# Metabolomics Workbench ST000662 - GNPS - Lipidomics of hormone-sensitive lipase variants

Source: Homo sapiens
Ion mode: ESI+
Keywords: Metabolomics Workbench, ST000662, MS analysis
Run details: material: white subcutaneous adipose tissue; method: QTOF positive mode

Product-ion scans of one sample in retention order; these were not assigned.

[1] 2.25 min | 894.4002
(521.1401 : 5)
(594.1702 : 11)
(616.1752 : 5)
(636.1231 : 2)
(638.1591 : 65)
(656.1677 : 9)
(834.1874 : 1)
(894.3988 : 100)

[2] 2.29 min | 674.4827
(383.2072 : 1)
(401.2208 : 1)
(483.3690 : 1)
(498.1539 : 1)
(555.1664 : 2)
(557.1631 : 5)
(614.1825 : 34)
(615.1830 : 2)
(616.1785 : 100)
(617.1797 : 3)
(639.4455 : 3)
(674.4851 : 5)

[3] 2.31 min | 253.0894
(59.0638 : 45)
(88.9377 : 3)
(114.9527 : 3)
(116.9684 : 81)
(134.9787 : 7)
(152.9894 : 3)
(195.0357 : 100)
(253.0891 : 11)

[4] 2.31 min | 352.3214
(69.0728 : 8)
(81.0715 : 5)
(95.0885 : 7)
(109.1018 : 2)
(123.1166 : 3)
(127.0852 : 6)
(135.1143 : 4)
(146.8731 : 7)
(148.8884 : 8)
(151.1552 : 2)
(161.1319 : 5)
(173.1303 : 2)
(177.1261 : 3)
(181.0592 : 5)
(183.1370 : 3)
(195.1234 : 5)
(197.1534 : 3)
(201.1647 : 3)
(232.9834 : 38)
(233.9882 : 4)
(239.1399 : 3)
(250.9921 : 6)
(259.2325 : 3)
(285.2339 : 9)
(293.0060 : 16)
(299.2835 : 3)
(307.2969 : 3)
(310.1808 : 9)
(310.9733 : 6)
(317.2490 : 4)
(317.2799 : 4)
(320.2547 : 6)
(334.3251 : 3)
(335.2627 : 3)
(335.2932 : 57)
(352.3202 : 100)

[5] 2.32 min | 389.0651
(116.9685 : 32)
(134.9789 : 5)
(149.0236 : 2)
(152.9888 : 2)
(195.0362 : 100)
(329.0074 : 2)
(371.0551 : 18)
(389.0661 : 6)

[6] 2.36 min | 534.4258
(59.0638 : 19)
(104.1081 : 1)
(133.0935 : 1)
(173.0885 : 1)
(195.0364 : 5)
(296.3326 : 3)
(313.2393 : 1)
(332.2939 : 1)
(340.2143 : 1)
(348.1977 : 1)
(369.0202 : 3)
(397.0445 : 5)
(403.2718 : 1)
(427.0902 : 2)
(428.3417 : 1)
(439.1263 : 3)
(439.1562 : 2)
(457.3094 : 1)
(470.4394 : 1)
(474.2440 : 1)
(474.3300 : 3)
(475.2829 : 3)
(490.3856 : 1)
(493.3467 : 2)
(494.1742 : 1)
(499.2279 : 1)
(502.3531 : 3)
(516.2504 : 2)
(516.3369 : 2)
(516.4231 : 2)
(516.4410 : 1)
(517.2373 : 1)
(517.3952 : 2)
(532.7715 : 2)
(534.4308 : 100)

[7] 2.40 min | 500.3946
(57.0730 : 3)
(71.0880 : 3)
(85.1035 : 3)
(95.0859 : 3)
(125.0982 : 5)
(139.1112 : 3)
(149.1290 : 3)
(153.1282 : 2)
(163.1507 : 4)
(167.1436 : 3)
(171.1373 : 3)
(176.0908 : 12)
(177.1679 : 5)
(179.1802 : 3)
(191.1814 : 3)
(195.0371 : 4)
(195.1774 : 3)
(199.1687 : 4)
(213.1876 : 4)
(217.0173 : 4)
(227.2005 : 4)
(233.1797 : 3)
(237.2209 : 4)
(241.2150 : 5)
(255.2293 : 6)
(269.2480 : 13)
(289.2840 : 4)
(307.2989 : 15)
(321.2154 : 3)
(325.3087 : 100)
(339.3226 : 4)
(342.3368 : 4)
(441.9868 : 3)
(482.4151 : 3)
(483.3668 : 7)
(500.3940 : 93)

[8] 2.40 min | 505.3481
(59.0635 : 36)
(116.9698 : 2)
(120.9676 : 2)
(165.0679 : 2)
(167.0329 : 4)
(167.0766 : 3)
(181.0465 : 67)
(195.0368 : 18)
(217.0170 : 22)
(223.0292 : 7)
(311.2511 : 2)
(321.2128 : 5)
(341.3054 : 4)
(342.3080 : 13)
(385.3112 : 8)
(403.2293 : 3)
(419.2553 : 4)
(422.2502 : 2)
(429.3333 : 12)
(444.2582 : 14)
(444.9855 : 3)
(447.3495 : 7)
(461.2084 : 2)
(461.2686 : 5)
(462.2676 : 42)
(462.2902 : 3)
(464.1464 : 3)
(464.2255 : 6)
(464.2443 : 2)
(470.3507 : 3)
(487.3015 : 12)
(487.4116 : 2)
(488.3604 : 6)
(503.7849 : 3)
(505.3505 : 100)

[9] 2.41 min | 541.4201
(59.0632 : 53)
(85.1072 : 2)
(89.0606 : 4)
(90.0641 : 3)
(116.9713 : 3)
(125.1309 : 2)
(133.0849 : 11)
(134.0923 : 4)
(177.1120 : 5)
(178.1230 : 3)
(195.0345 : 3)
(196.1386 : 3)
(217.0150 : 5)
(284.1762 : 2)
(286.2836 : 6)
(297.2797 : 4)
(321.2086 : 4)
(327.2029 : 18)
(330.3146 : 3)
(342.3148 : 3)
(437.1880 : 100)
(479.1936 : 5)
(479.2199 : 9)
(479.2382 : 4)
(479.2800 : 4)
(480.2101 : 5)
(481.1363 : 8)
(481.1729 : 6)
(481.1998 : 26)
(481.2685 : 7)
(500.2719 : 4)
(500.2908 : 6)
(506.3465 : 4)
(523.4146 : 3)
(524.4261 : 96)

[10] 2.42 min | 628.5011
(59.0647 : 8)
(89.0613 : 1)
(133.0886 : 5)
(164.1196 : 1)
(177.1095 : 3)
(195.0348 : 4)
(232.9859 : 3)
(239.1301 : 2)
(305.2348 : 14)
(321.2113 : 8)
(355.0806 : 2)
(415.2659 : 4)
(434.3345 : 4)
(480.2780 : 1)
(481.3545 : 1)
(487.6716 : 11)
(493.4126 : 1)
(508.2083 : 4)
(515.2424 : 3)
(526.3948 : 15)
(528.1467 : 2)
(544.3520 : 5)
(557.1918 : 1)
(568.1738 : 2)
(568.3184 : 2)
(569.1695 : 2)
(570.1738 : 5)
(587.3018 : 4)
(587.4888 : 13)
(587.5093 : 1)
(593.4847 : 2)
(605.5041 : 2)
(610.2358 : 1)
(610.3936 : 2)
(611.4714 : 16)
(628.5002 : 100)

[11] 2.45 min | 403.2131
(320.1935 : 2)
(321.2104 : 100)
(339.2205 : 9)
(362.2358 : 7)
(403.2124 : 32)

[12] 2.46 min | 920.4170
(521.1401 : 5)
(593.1610 : 1)
(594.1707 : 11)
(638.1603 : 84)
(656.1722 : 9)
(860.4309 : 1)
(917.5231 : 1)
(920.4194 : 100)

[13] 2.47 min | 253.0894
(59.0640 : 45)
(88.9382 : 3)
(114.9518 : 3)
(116.9687 : 83)
(134.9786 : 6)
(152.9885 : 3)
(195.0365 : 100)
(253.0903 : 8)

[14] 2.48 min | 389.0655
(116.9685 : 31)
(134.9793 : 4)
(152.9893 : 2)
(195.0365 : 100)
(329.0086 : 2)
(371.0545 : 18)
(389.0660 : 7)

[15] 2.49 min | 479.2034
(59.0627 : 5)
(195.0354 : 15)
(268.9659 : 1)
(321.2093 : 8)
(345.2060 : 6)
(345.2191 : 1)
(360.1784 : 2)
(375.2489 : 7)
(377.2282 : 2)
(419.1758 : 5)
(437.2040 : 1)
(438.1961 : 15)
(461.2037 : 1)
(461.3840 : 6)
(479.1995 : 100)

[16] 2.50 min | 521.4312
(58.8877 : 1)
(59.0633 : 27)
(59.0855 : 2)
(116.9674 : 1)
(167.0693 : 1)
(195.0378 : 6)
(196.0387 : 2)
(217.0193 : 4)
(239.0008 : 14)
(327.2283 : 3)
(439.1750 : 1)
(461.3204 : 4)
(463.2767 : 3)
(479.1988 : 7)
(480.2014 : 12)
(485.3644 : 1)
(486.3827 : 2)
(503.1755 : 2)
(503.3486 : 2)
(504.3105 : 3)
(521.4336 : 100)

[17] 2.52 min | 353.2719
(59.0633 : 3)
(83.0867 : 5)
(85.0424 : 3)
(85.0501 : 2)
(95.0896 : 2)
(102.0947 : 3)
(116.9690 : 3)
(127.0863 : 18)
(139.0667 : 6)
(141.0977 : 4)
(142.0762 : 4)
(146.8736 : 23)
(148.8902 : 25)
(155.0818 : 3)
(172.9272 : 7)
(190.9377 : 8)
(195.0383 : 7)
(212.1427 : 4)
(232.9825 : 100)
(233.9893 : 6)
(250.9906 : 5)
(251.1475 : 6)
(270.1082 : 16)
(270.1506 : 4)
(293.0023 : 76)
(293.0483 : 9)
(299.2031 : 7)
(311.0162 : 9)
(311.1756 : 22)
(311.2103 : 11)
(335.2989 : 22)
(336.1933 : 2)
(336.2839 : 7)
(336.3033 : 9)
(349.2415 : 26)
(351.2613 : 4)

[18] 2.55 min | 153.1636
(59.0632 : 100)
(65.0412 : 7)
(69.0470 : 5)
(69.0533 : 14)
(83.0635 : 21)
(93.0748 : 3)
(95.0228 : 9)
(107.0661 : 9)
(111.0558 : 73)
(136.0480 : 4)

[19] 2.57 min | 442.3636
(59.0652 : 62)
(59.0786 : 20)
(85.0331 : 6)
(117.0956 : 14)
(145.1027 : 8)
(175.1341 : 22)
(321.2033 : 24)
(322.2135 : 100)
(327.2830 : 6)
(349.2459 : 12)
(353.2287 : 6)
(372.1737 : 32)
(382.2392 : 26)
(384.1639 : 49)
(389.2545 : 50)
(396.1757 : 13)
(396.2126 : 23)
(397.2197 : 72)
(398.1895 : 82)
(401.2217 : 20)
(401.2449 : 17)
(407.2357 : 27)
(413.2038 : 40)
(413.2166 : 7)
(413.2515 : 20)
(414.2198 : 13)
(425.3139 : 87)
(427.2258 : 79)

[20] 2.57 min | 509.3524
(116.9686 : 11)
(125.0028 : 1)
(134.9781 : 2)
(184.0735 : 3)
(195.0357 : 100)
(240.1025 : 1)
(368.3113 : 1)
(383.1838 : 1)
(429.3215 : 1)
(449.2056 : 2)
(491.2774 : 3)

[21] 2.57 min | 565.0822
(116.9685 : 3)
(195.0362 : 26)
(268.9478 : 3)
(295.0004 : 1)
(311.0008 : 5)
(329.0078 : 13)
(353.0440 : 4)
(369.9084 : 2)
(371.0548 : 100)
(505.1912 : 1)
(565.0831 : 11)

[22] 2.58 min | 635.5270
(59.0638 : 2)
(116.9766 : 1)
(183.1207 : 1)
(184.0725 : 3)
(195.0381 : 6)
(320.2068 : 2)
(321.2110 : 33)
(321.2350 : 1)
(353.2724 : 1)
(354.2674 : 1)
(383.3148 : 6)
(441.9873 : 4)
(499.1555 : 8)
(557.1505 : 2)
(557.1779 : 3)
(558.1682 : 6)
(558.1938 : 1)
(561.1640 : 3)
(573.1841 : 6)
(575.1699 : 2)
(575.2782 : 2)
(616.1639 : 9)
(617.1655 : 2)
(617.1829 : 1)
(617.4557 : 1)
(617.9956 : 9)
(618.0166 : 4)
(618.1786 : 8)
(618.1990 : 4)
(633.5075 : 3)
(635.5284 : 100)

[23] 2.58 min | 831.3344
(116.9690 : 6)
(195.0354 : 94)
(616.1785 : 2)
(618.0061 : 1)
(618.9894 : 1)
(619.0045 : 3)
(637.1808 : 7)
(659.2856 : 5)
(813.0352 : 3)
(831.3342 : 100)

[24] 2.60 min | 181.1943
(54.9889 : 13)
(56.9687 : 1)
(71.9542 : 7)
(98.9765 : 100)
(140.0026 : 20)
(152.0631 : 1)

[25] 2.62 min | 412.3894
(59.0640 : 93)
(100.1129 : 2)
(117.0929 : 1)
(149.0251 : 1)
(217.0160 : 4)
(218.0204 : 3)
(232.9822 : 1)
(293.0027 : 2)
(310.2146 : 2)
(311.2191 : 2)
(311.2591 : 2)
(349.2409 : 4)
(351.2514 : 3)
(353.2650 : 3)
(367.2722 : 1)
(369.2708 : 1)
(377.1903 : 1)
(395.2628 : 4)
(395.3199 : 7)
(395.3933 : 1)
(412.3906 : 100)

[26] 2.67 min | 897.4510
(557.1646 : 1)
(614.2671 : 2)
(616.1770 : 100)
(617.1783 : 1)
(837.4433 : 1)
(879.3105 : 1)
(879.3995 : 1)
(897.4524 : 28)

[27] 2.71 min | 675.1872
(498.1495 : 4)
(544.1573 : 1)
(555.1447 : 2)
(556.1634 : 2)
(557.1628 : 3)
(558.1703 : 3)
(571.1788 : 6)
(614.1781 : 2)
(614.2019 : 1)
(615.1848 : 35)
(616.1773 : 26)
(617.1807 : 100)
(675.1917 : 31)

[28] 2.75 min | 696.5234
(59.0660 : 1)
(133.0850 : 1)
(175.1297 : 1)
(177.1200 : 1)
(184.0733 : 2)
(195.0359 : 3)
(221.1441 : 1)
(309.2798 : 31)
(502.3560 : 1)
(507.3694 : 3)
(513.3711 : 1)
(519.1426 : 3)
(530.7974 : 1)
(581.5310 : 2)
(581.5618 : 2)
(592.1782 : 1)
(617.1819 : 2)
(618.1808 : 1)
(635.1163 : 1)
(636.1597 : 13)
(636.1927 : 3)
(636.2704 : 1)
(638.4000 : 1)
(647.4637 : 1)
(654.1578 : 1)
(654.1680 : 2)
(664.4313 : 2)
(664.4536 : 5)
(664.4820 : 1)
(678.1400 : 2)
(678.4974 : 2)
(679.3990 : 2)
(679.4413 : 2)
(679.4914 : 9)
(696.5257 : 100)

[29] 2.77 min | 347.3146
(57.0769 : 14)
(59.0644 : 25)
(60.0773 : 6)
(81.0483 : 4)
(84.0796 : 8)
(89.0654 : 4)
(116.9699 : 49)
(134.9790 : 7)
(135.1154 : 4)
(136.1209 : 7)
(138.9568 : 5)
(150.1397 : 5)
(151.0939 : 30)
(153.1015 : 15)
(153.1065 : 13)
(154.0636 : 8)
(177.1609 : 8)
(195.0359 : 62)
(198.2276 : 9)
(213.1919 : 12)
(237.0799 : 63)
(253.0918 : 10)
(256.2287 : 13)
(262.2633 : 29)
(263.1150 : 22)
(264.0908 : 3)
(269.0355 : 10)
(280.2692 : 14)
(287.1466 : 12)
(287.2159 : 18)
(303.0157 : 7)
(305.1534 : 7)
(305.1787 : 13)
(312.2965 : 100)
(313.2712 : 53)
(329.2912 : 8)

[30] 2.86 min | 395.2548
(59.0634 : 2)
(84.0823 : 1)
(98.9405 : 1)
(116.9690 : 1)
(127.0870 : 2)
(137.0595 : 2)
(140.9888 : 2)
(146.8746 : 1)
(148.8875 : 1)
(167.0814 : 1)
(168.0739 : 1)
(195.0361 : 4)
(195.1223 : 1)
(201.0442 : 17)
(223.1647 : 1)
(232.9824 : 5)
(233.9846 : 3)
(250.9984 : 2)
(257.1871 : 1)
(293.0030 : 3)
(294.0061 : 5)
(294.1423 : 1)
(294.1776 : 2)
(295.1921 : 2)
(305.2187 : 1)
(312.1653 : 2)
(312.2058 : 1)
(321.2106 : 59)
(335.0730 : 1)
(335.2233 : 10)
(339.2228 : 4)
(353.2262 : 2)
(377.2360 : 1)
(377.3425 : 3)
(378.3325 : 2)
(395.2544 : 100)

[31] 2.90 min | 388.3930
(83.0541 : 1)
(91.0549 : 4)
(101.0617 : 2)
(111.0447 : 3)
(116.9684 : 38)
(129.0548 : 9)
(133.0847 : 1)
(134.9783 : 6)
(147.0650 : 1)
(152.9889 : 3)
(177.1102 : 1)
(194.0545 : 1)
(195.0360 : 100)
(241.1851 : 2)
(259.1898 : 3)
(283.2658 : 1)
(296.3313 : 10)
(328.0785 : 1)
(329.0015 : 1)
(347.2267 : 2)
(353.3050 : 9)
(371.0547 : 17)
(371.2263 : 6)
(371.3157 : 12)
(388.3949 : 72)

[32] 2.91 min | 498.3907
(57.0469 : 1)
(59.0636 : 27)
(60.0598 : 1)
(87.0436 : 1)
(87.0559 : 1)
(115.0760 : 1)
(167.0674 : 2)
(195.0361 : 3)
(253.2144 : 1)
(289.2091 : 2)
(316.9128 : 4)
(332.1472 : 1)
(344.9367 : 3)
(344.9596 : 1)
(369.1552 : 1)
(369.3490 : 1)
(372.9757 : 15)
(378.0683 : 1)
(383.0616 : 1)
(385.0050 : 3)
(397.2519 : 6)
(438.2206 : 4)
(440.1998 : 1)
(440.3227 : 4)
(480.2097 : 4)
(480.2639 : 1)
(481.3457 : 5)
(481.3786 : 3)
(481.4139 : 3)
(481.4377 : 2)
(498.3916 : 100)

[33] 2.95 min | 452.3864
(59.0633 : 100)
(60.0642 : 9)
(140.0846 : 6)
(149.0231 : 20)
(167.0728 : 8)
(177.1146 : 8)
(187.1174 : 6)
(195.0372 : 12)
(233.1256 : 7)
(239.1484 : 11)
(240.1540 : 7)
(254.1821 : 8)
(258.2772 : 41)
(285.2714 : 8)
(308.2971 : 22)
(351.1277 : 11)
(390.8253 : 9)
(392.2579 : 7)
(393.2385 : 9)
(394.1622 : 9)
(394.2168 : 12)
(394.3266 : 6)
(399.3214 : 12)
(405.3306 : 10)
(411.1805 : 14)
(411.2390 : 17)
(417.3011 : 22)
(417.3327 : 16)
(420.3517 : 10)
(434.2532 : 7)
(434.3590 : 7)
(434.4032 : 30)
(435.3253 : 10)
(435.3539 : 6)
(435.3704 : 41)
(450.8739 : 8)

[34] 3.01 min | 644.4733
(157.0856 : 1)
(171.1007 : 1)
(171.1156 : 1)
(195.0368 : 1)
(199.0975 : 2)
(213.1142 : 3)
(227.1266 : 5)
(239.2388 : 1)
(281.1770 : 1)
(313.2746 : 2)
(348.8712 : 1)
(353.1998 : 7)
(369.2372 : 1)
(371.2084 : 25)
(387.2338 : 1)
(388.2465 : 1)
(439.3423 : 4)
(443.2233 : 2)
(453.3600 : 5)
(455.3386 : 5)
(456.3695 : 3)
(467.3740 : 9)
(469.3536 : 7)
(483.3641 : 6)
(503.4043 : 2)
(504.2893 : 1)
(534.3919 : 1)
(552.1545 : 2)
(571.1790 : 1)
(584.4211 : 1)
(586.1765 : 2)
(609.4322 : 21)
(626.4715 : 5)
(627.4388 : 2)
(642.4293 : 1)
(644.4738 : 100)

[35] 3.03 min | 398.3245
(57.0721 : 2)
(59.0608 : 2)
(59.0670 : 8)
(74.0643 : 2)
(87.0469 : 3)
(88.0785 : 2)
(97.1072 : 2)
(100.0737 : 2)
(131.0778 : 3)
(134.0829 : 12)
(139.1167 : 2)
(149.0254 : 2)
(149.1288 : 2)
(150.0259 : 4)
(151.0300 : 5)
(191.0380 : 2)
(195.0362 : 9)
(196.1410 : 2)
(227.1441 : 4)
(256.9633 : 5)
(265.2505 : 2)
(306.2758 : 3)
(324.1917 : 6)
(331.2564 : 4)
(338.9741 : 15)
(349.2836 : 3)
(356.1851 : 3)
(363.3275 : 5)
(366.2963 : 38)
(380.3519 : 5)
(381.1845 : 3)
(381.2124 : 35)
(381.2617 : 3)
(381.2933 : 5)
(381.3452 : 7)
(398.3262 : 100)

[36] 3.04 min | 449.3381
(59.0643 : 52)
(104.9939 : 8)
(116.9680 : 7)
(123.1193 : 3)
(127.0899 : 4)
(137.0174 : 2)
(163.0756 : 2)
(165.0890 : 4)
(167.0702 : 3)
(177.0879 : 2)
(179.0701 : 6)
(183.1134 : 2)
(195.0347 : 12)
(213.1056 : 3)
(253.1650 : 4)
(255.0027 : 9)
(255.1778 : 3)
(315.2250 : 8)
(343.2672 : 4)
(356.0694 : 3)
(366.1754 : 5)
(366.2076 : 5)
(367.2825 : 100)
(372.9792 : 3)
(375.2233 : 2)
(375.2404 : 8)
(375.2625 : 6)
(385.3408 : 2)
(389.2621 : 23)
(389.2968 : 10)
(391.1862 : 4)
(401.2354 : 2)
(403.3560 : 3)
(414.3543 : 3)
(431.0136 : 2)
(431.3531 : 65)

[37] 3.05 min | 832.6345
(133.0862 : 3)
(184.0741 : 8)
(355.0825 : 4)
(367.2814 : 3)
(427.0202 : 2)
(488.2255 : 2)
(488.2351 : 2)
(488.2691 : 3)
(499.1562 : 2)
(521.1465 : 5)
(522.1431 : 7)
(559.1664 : 2)
(580.1570 : 2)
(591.3464 : 2)
(594.1824 : 14)
(595.1703 : 19)
(616.1808 : 6)
(618.1836 : 3)
(638.1582 : 22)
(639.1669 : 53)
(657.1742 : 5)
(680.2656 : 3)
(690.8327 : 2)
(728.5446 : 3)
(740.4757 : 3)
(770.4981 : 2)
(771.5831 : 2)
(772.3181 : 8)
(772.5089 : 14)
(773.1190 : 3)
(801.4576 : 3)
(814.5338 : 3)
(814.5598 : 6)
(815.6083 : 12)
(830.5104 : 2)
(832.6342 : 100)

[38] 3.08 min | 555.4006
(59.0625 : 21)
(59.0756 : 3)
(59.0817 : 5)
(153.0914 : 4)
(168.9886 : 9)
(195.0292 : 1)
(195.0410 : 1)
(211.0352 : 4)
(211.0686 : 7)
(223.0603 : 9)
(224.0679 : 1)
(309.2114 : 12)
(342.3087 : 9)
(355.0713 : 2)
(356.0705 : 10)
(356.0959 : 1)
(361.2788 : 4)
(371.1136 : 12)
(372.1011 : 13)
(383.2466 : 2)
(495.1964 : 1)
(495.2241 : 7)
(495.2545 : 7)
(514.1893 : 6)
(514.3060 : 5)
(519.1914 : 6)
(538.4105 : 6)
(553.6373 : 2)
(555.4025 : 100)

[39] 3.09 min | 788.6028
(184.0717 : 3)
(309.2094 : 23)
(310.2135 : 19)
(327.2187 : 2)
(328.2234 : 1)
(383.2450 : 10)
(384.2509 : 10)
(401.2596 : 9)
(402.2649 : 5)
(443.2689 : 99)
(444.2735 : 100)
(462.2970 : 1)
(603.5347 : 3)
(616.7012 : 2)
(635.4951 : 3)
(636.4965 : 17)
(636.5417 : 1)
(653.4965 : 2)
(654.5072 : 18)
(727.5444 : 3)
(728.5456 : 67)
(750.5114 : 2)
(770.5491 : 3)
(771.5839 : 4)
(786.0193 : 2)

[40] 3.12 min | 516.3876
(59.0654 : 4)
(59.0724 : 1)
(69.0737 : 2)
(71.0894 : 2)
(81.0713 : 3)
(83.0816 : 1)
(95.0841 : 1)
(109.1040 : 1)
(121.0997 : 2)
(125.0964 : 3)
(135.0858 : 2)
(137.1314 : 3)
(141.0903 : 2)
(149.0961 : 5)
(151.0765 : 4)
(153.0886 : 18)
(169.1231 : 3)
(171.9882 : 2)
(177.0917 : 1)
(181.0871 : 7)
(195.0986 : 4)
(197.1221 : 4)
(213.1067 : 1)
(217.1568 : 4)
(360.3070 : 5)
(367.2830 : 1)
(440.3224 : 2)
(456.2665 : 3)
(456.2870 : 7)
(465.3630 : 6)
(474.3327 : 2)
(481.3689 : 2)
(498.3455 : 12)
(498.3801 : 8)
(499.3663 : 8)
(516.3882 : 100)
